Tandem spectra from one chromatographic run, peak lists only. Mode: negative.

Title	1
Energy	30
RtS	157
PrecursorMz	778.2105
mass      INTENSITY
-------------------
134.047   0.030
531.171   0.041
607.185   0.116
643.158   1.000
742.238   0.023

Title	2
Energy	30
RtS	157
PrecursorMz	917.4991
mass      INTENSITY
-------------------
249.192   0.007
397.116   0.009
881.505   0.021
881.519   0.014
917.492   1.000

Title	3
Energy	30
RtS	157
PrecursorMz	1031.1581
mass      INTENSITY
-------------------
422.967   0.654
422.985   1.000
917.497   0.132
917.524   0.088

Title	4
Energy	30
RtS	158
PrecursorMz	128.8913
mass      INTENSITY
-------------------
128.892   1.000

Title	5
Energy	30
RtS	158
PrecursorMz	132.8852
mass      INTENSITY
-------------------
66.011    0.235
97.936    0.429
132.889   1.000

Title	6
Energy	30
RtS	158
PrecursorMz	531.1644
mass      INTENSITY
-------------------
255.235   0.073
256.235   0.035
256.245   0.009
481.306   0.085
483.288   0.013
495.238   0.026
531.168   1.000

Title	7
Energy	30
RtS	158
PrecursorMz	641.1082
mass      INTENSITY
-------------------
597.183   1.000

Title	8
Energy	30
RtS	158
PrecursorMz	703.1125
mass      INTENSITY
-------------------
92.927    0.311
94.925    1.000
531.163   0.190
591.101   0.201
591.135   0.080
607.111   0.122
609.127   0.163
609.144   0.122
627.099   0.207
629.422   0.124
645.170   0.084
665.144   0.341
667.168   0.085
703.113   0.482

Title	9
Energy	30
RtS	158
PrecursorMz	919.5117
mass      INTENSITY
-------------------
655.330   0.007
883.512   0.007
919.518   1.000

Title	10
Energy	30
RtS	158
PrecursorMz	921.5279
mass      INTENSITY
-------------------
379.126   0.006
607.336   0.013
633.349   0.009
651.365   0.008
861.546   0.020
885.526   0.006
885.564   0.017
918.564   0.006
919.520   0.026
921.529   1.000

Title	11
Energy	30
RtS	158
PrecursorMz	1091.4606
mass      INTENSITY
-------------------
483.273   0.047
921.509   0.104
921.537   0.024
921.558   0.036
1091.466  1.000

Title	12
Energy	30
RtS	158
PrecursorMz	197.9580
mass      INTENSITY
-------------------
61.990    1.000

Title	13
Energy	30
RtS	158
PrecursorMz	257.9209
mass      INTENSITY
-------------------
257.956   1.000

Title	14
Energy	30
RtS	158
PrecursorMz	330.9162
mass      INTENSITY
-------------------
214.917   0.017
232.923   0.054
240.912   0.023
258.921   1.000

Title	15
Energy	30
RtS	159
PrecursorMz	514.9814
mass      INTENSITY
-------------------
87.971    0.113
142.978   0.325
193.976   0.504
195.979   0.422
248.982   1.000
300.985   0.314
301.985   0.524
354.979   0.114
465.311   0.391

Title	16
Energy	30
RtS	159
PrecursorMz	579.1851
mass      INTENSITY
-------------------
212.935   0.159
230.953   0.318
267.015   0.089
284.961   0.153
284.981   0.338
286.969   0.431
286.981   0.077
302.989   0.538
304.984   1.000
306.982   0.096
307.004   0.096
541.216   0.571
543.211   0.233
543.237   0.169

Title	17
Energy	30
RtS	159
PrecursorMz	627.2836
mass      INTENSITY
-------------------
144.873   0.014
358.976   0.014
559.229   0.036
591.182   0.023
627.290   1.000

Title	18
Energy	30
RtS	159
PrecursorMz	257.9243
mass      INTENSITY
-------------------
214.922   1.000

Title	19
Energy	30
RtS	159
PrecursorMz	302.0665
mass      INTENSITY
-------------------
123.947   1.000

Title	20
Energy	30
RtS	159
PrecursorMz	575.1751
mass      INTENSITY
-------------------
284.983   0.134
302.992   1.000
531.196   0.183
539.193   0.276
539.247   0.138

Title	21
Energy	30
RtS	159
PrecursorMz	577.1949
mass      INTENSITY
-------------------
175.963   0.034
228.952   0.115
302.988   0.132
303.004   0.506
304.975   0.088
304.992   0.397
505.236   0.057
533.172   0.117
539.222   0.235
541.194   0.177
541.224   1.000

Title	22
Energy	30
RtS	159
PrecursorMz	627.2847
mass      INTENSITY
-------------------
627.288   1.000

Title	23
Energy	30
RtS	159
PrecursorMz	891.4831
mass      INTENSITY
-------------------
627.275   0.075
891.484   1.000

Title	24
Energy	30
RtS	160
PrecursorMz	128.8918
mass      INTENSITY
-------------------
67.024    0.033
128.894   1.000

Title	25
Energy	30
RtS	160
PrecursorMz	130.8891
mass      INTENSITY
-------------------
130.890   1.000

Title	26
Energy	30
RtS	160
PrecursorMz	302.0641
mass      INTENSITY
-------------------
134.050   1.000

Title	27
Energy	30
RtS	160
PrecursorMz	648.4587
mass      INTENSITY
-------------------
201.147   0.230
464.314   0.073
506.160   0.012
527.230   0.016
527.259   0.020
534.142   0.010
534.171   0.126
536.156   0.018
566.198   0.019
610.148   0.013
610.166   0.015
610.187   0.047
610.214   0.030
648.458   1.000

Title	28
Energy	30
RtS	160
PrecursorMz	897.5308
mass      INTENSITY
-------------------
625.353   0.006
648.463   0.006
861.545   0.007
861.573   0.007
897.534   1.000

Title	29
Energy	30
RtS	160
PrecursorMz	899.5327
mass      INTENSITY
-------------------
379.123   0.005
633.360   0.005
861.523   0.008
863.576   0.030
897.532   0.030
897.578   0.009
899.540   1.000

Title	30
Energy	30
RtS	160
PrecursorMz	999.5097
mass      INTENSITY
-------------------
271.171   0.044
289.187   0.113
315.195   0.024
397.132   0.040
655.323   0.085
669.322   0.026
687.302   0.017
695.993   0.018
899.538   0.180
899.558   0.060
945.503   0.225
963.568   0.021
981.488   0.021
999.512   1.000

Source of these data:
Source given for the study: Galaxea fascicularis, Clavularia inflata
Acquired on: ABI Sciex 6600 TripleTOF
Time: 72 h
Method: HILIC, negative mode
Treatment: control (27 °C)
Material: whole coral holobiont
Sample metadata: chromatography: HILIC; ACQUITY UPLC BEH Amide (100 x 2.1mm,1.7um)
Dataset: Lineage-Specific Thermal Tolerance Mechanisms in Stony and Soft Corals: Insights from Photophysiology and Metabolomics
